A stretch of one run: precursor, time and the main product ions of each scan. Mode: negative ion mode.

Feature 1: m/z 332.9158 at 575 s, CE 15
102.9326 (Intensität 100), 111.9616 (Intensität 27), 112.9848 (Intensität 56), 116.9297 (Intensität 40), 128.9645 (Intensität 40), 144.1087 (Intensität 58), 176.8631 (Intensität 27), 202.8570 (Intensität 47), 217.0221 (Intensität 31), 261.0085 (Intensität 45), 289.0951 (Intensität 71), 319.0608 (Intensität 40)

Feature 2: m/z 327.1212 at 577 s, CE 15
84.9384 (Intensität 10), 99.9234 (Intensität 18), 100.9333 (Intensität 30), 102.9463 (Intensität 6), 104.0565 (Intensität 9), 116.9282 (Intensität 100), 117.9263 (Intensität 11), 141.0001 (Intensität 7), 142.0938 (Intensität 7), 148.1516 (Intensität 6), 151.0859 (Intensität 9), 171.0579 (Intensität 9), 180.8443 (Intensität 8), 184.0040 (Intensität 8), 196.0529 (Intensität 13), 221.0750 (Intensität 8), 283.1295 (Intensität 22), 283.8223 (Intensität 7), 284.1339 (Intensität 7), 292.1140 (Intensität 9), 299.2549 (Intensität 25), 327.1207 (Intensität 49)

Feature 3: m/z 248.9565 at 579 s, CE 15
54.0649 (Intensität 32), 100.9332 (Intensität 28), 112.9826 (Intensität 52), 134.9012 (Intensität 30), 157.8970 (Intensität 46), 168.0745 (Intensität 100), 189.9703 (Intensität 30), 234.1107 (Intensität 84)

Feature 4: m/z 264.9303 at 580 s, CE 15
91.1212 (Intensität 33), 96.9615 (Intensität 65), 99.9243 (Intensität 34), 157.1663 (Intensität 85), 165.0429 (Intensität 35), 176.0923 (Intensität 78), 187.9273 (Intensität 52), 199.8482 (Intensität 61), 208.9478 (Intensität 35), 219.9604 (Intensität 100)

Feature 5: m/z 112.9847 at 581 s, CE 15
53.0191 (Intensität 22), 59.0281 (Intensität 26), 62.9410 (Intensität 34), 68.9132 (Intensität 17), 74.0759 (Intensität 16), 75.9289 (Intensität 16), 80.9250 (Intensität 39), 81.0486 (Intensität 21), 90.0956 (Intensität 32), 99.0570 (Intensität 26), 99.9248 (Intensität 100)

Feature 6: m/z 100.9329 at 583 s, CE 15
99.9249 (Intensität 100), 100.1566 (Intensität 37)

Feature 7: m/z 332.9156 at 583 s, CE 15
94.9179 (Intensität 33), 108.9270 (Intensität 42), 112.9850 (Intensität 65), 116.9285 (Intensität 100), 140.0101 (Intensität 50), 196.9906 (Intensität 54), 214.9934 (Intensität 38), 226.8702 (Intensität 29), 227.1987 (Intensität 46), 231.0974 (Intensität 40), 249.1083 (Intensität 37), 265.1454 (Intensität 65)

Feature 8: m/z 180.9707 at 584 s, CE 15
97.9288 (Intensität 100), 161.7344 (Intensität 64)

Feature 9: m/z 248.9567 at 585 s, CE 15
116.9295 (Intensität 100), 141.1542 (Intensität 39), 150.0150 (Intensität 64), 235.1212 (Intensität 43)

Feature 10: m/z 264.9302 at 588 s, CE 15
57.0632 (Intensität 29), 96.9614 (Intensität 100), 99.9265 (Intensität 46), 102.0440 (Intensität 32), 106.8938 (Intensität 24), 109.9322 (Intensität 25), 117.9251 (Intensität 41), 197.0325 (Intensität 25), 202.9695 (Intensität 37), 205.9344 (Intensität 24), 216.8327 (Intensität 25)

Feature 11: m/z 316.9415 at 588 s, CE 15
94.9026 (Intensität 48), 95.0518 (Intensität 85), 99.9232 (Intensität 48), 112.9825 (Intensität 100), 134.8953 (Intensität 94), 184.0208 (Intensität 67), 232.8257 (Intensität 45), 233.8362 (Intensität 55), 233.9947 (Intensität 45), 273.1463 (Intensität 55)

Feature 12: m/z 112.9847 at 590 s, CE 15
52.0523 (Intensität 35), 54.9550 (Intensität 55), 58.9358 (Intensität 44), 69.9943 (Intensität 40), 88.0201 (Intensität 91), 88.9578 (Intensität 100), 99.8578 (Intensität 40), 99.9248 (Intensität 51)

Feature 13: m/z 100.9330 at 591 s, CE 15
59.4125 (Intensität 100)

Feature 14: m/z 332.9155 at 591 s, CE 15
85.0281 (Intensität 76), 99.9254 (Intensität 37), 100.9342 (Intensität 52), 112.9844 (Intensität 39), 127.0415 (Intensität 50), 166.9906 (Intensität 76), 185.0342 (Intensität 95), 205.1554 (Intensität 100), 265.0470 (Intensität 61), 287.0835 (Intensität 47), 294.0624 (Intensität 71), 316.8421 (Intensität 61)

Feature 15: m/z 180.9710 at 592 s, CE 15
53.8745 (Intensität 47), 66.2853 (Intensität 80), 157.0510 (Intensität 100)

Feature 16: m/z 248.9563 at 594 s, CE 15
77.0116 (Intensität 37), 121.0284 (Intensität 68), 142.9556 (Intensität 82), 143.1038 (Intensität 37), 161.0385 (Intensität 42), 205.1251 (Intensität 100), 212.9437 (Intensität 61)

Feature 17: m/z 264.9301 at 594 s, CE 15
96.9588 (Intensität 100), 115.9023 (Intensität 30), 116.9272 (Intensität 57), 129.0432 (Intensität 36), 133.8348 (Intensität 50), 140.8284 (Intensität 48), 146.0597 (Intensität 57), 162.0291 (Intensität 35), 166.9496 (Intensität 39), 168.0242 (Intensität 61), 172.8623 (Intensität 35), 200.8480 (Intensität 48), 217.8548 (Intensität 61), 248.0065 (Intensität 35)

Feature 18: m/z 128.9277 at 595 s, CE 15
84.9379 (Intensität 100)

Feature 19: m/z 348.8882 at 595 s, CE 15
96.9576 (Intensität 20), 112.9865 (Intensität 100), 116.9296 (Intensität 30), 132.9010 (Intensität 32), 138.9050 (Intensität 30), 145.0239 (Intensität 30), 154.9604 (Intensität 51), 173.1044 (Intensität 64), 188.8879 (Intensität 17), 247.0727 (Intensität 43), 259.0256 (Intensität 19), 278.0366 (Intensität 40)

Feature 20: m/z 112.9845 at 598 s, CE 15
56.9269 (Intensität 100), 61.9243 (Intensität 41), 69.9851 (Intensität 46), 73.0286 (Intensität 54), 79.0985 (Intensität 50), 90.0729 (Intensität 38), 99.9248 (Intensität 41), 101.1248 (Intensität 41), 110.0813 (Intensität 72)

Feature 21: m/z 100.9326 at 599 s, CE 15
61.5986 (Intensität 30), 63.4184 (Intensität 100), 64.4815 (Intensität 30), 100.9342 (Intensität 34)

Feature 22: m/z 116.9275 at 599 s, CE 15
99.9257 (Intensität 100)

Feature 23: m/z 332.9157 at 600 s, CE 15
68.9440 (Intensität 67), 100.9331 (Intensität 46), 112.9837 (Intensität 46), 116.9284 (Intensität 46), 202.9118 (Intensität 51), 205.1580 (Intensität 43), 265.0379 (Intensität 54), 265.1451 (Intensität 100), 287.0841 (Intensität 77)

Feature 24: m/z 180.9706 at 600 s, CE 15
107.9519 (Intensität 48), 125.4218 (Intensität 58), 176.7950 (Intensität 100)

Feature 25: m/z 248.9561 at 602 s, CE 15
54.6677 (Intensität 58), 56.6624 (Intensität 58), 75.3981 (Intensität 67), 136.0155 (Intensität 100), 138.0541 (Intensität 79), 159.9645 (Intensität 88)

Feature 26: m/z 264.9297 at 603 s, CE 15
74.9168 (Intensität 69), 153.0742 (Intensität 90), 158.8958 (Intensität 100), 165.9779 (Intensität 43), 189.0517 (Intensität 64), 193.0439 (Intensität 51), 193.0488 (Intensität 62), 199.8482 (Intensität 69), 200.8524 (Intensität 36), 209.0648 (Intensität 74), 237.0850 (Intensität 67)

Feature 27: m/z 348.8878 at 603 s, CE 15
76.9493 (Intensität 96), 101.9338 (Intensität 42), 112.9978 (Intensität 65), 116.9280 (Intensität 38), 142.9905 (Intensität 40), 147.0812 (Intensität 58), 178.9268 (Intensität 35), 239.0709 (Intensität 100), 304.2334 (Intensität 81)

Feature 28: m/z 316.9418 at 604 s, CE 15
90.0097 (Intensität 62), 99.0453 (Intensität 79), 127.0690 (Intensität 78), 152.9937 (Intensität 70), 210.0174 (Intensität 79), 212.0464 (Intensität 75), 225.0888 (Intensität 79), 225.0987 (Intensität 71), 243.0631 (Intensität 62), 254.8701 (Intensität 100)

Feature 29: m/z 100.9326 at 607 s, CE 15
99.9246 (Intensität 100)

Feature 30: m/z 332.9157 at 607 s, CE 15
65.8823 (Intensität 28), 127.0361 (Intensität 66), 194.9660 (Intensität 32), 281.3317 (Intensität 32), 289.9881 (Intensität 32), 327.8926 (Intensität 100)

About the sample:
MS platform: Waters SYNAPT G2-S
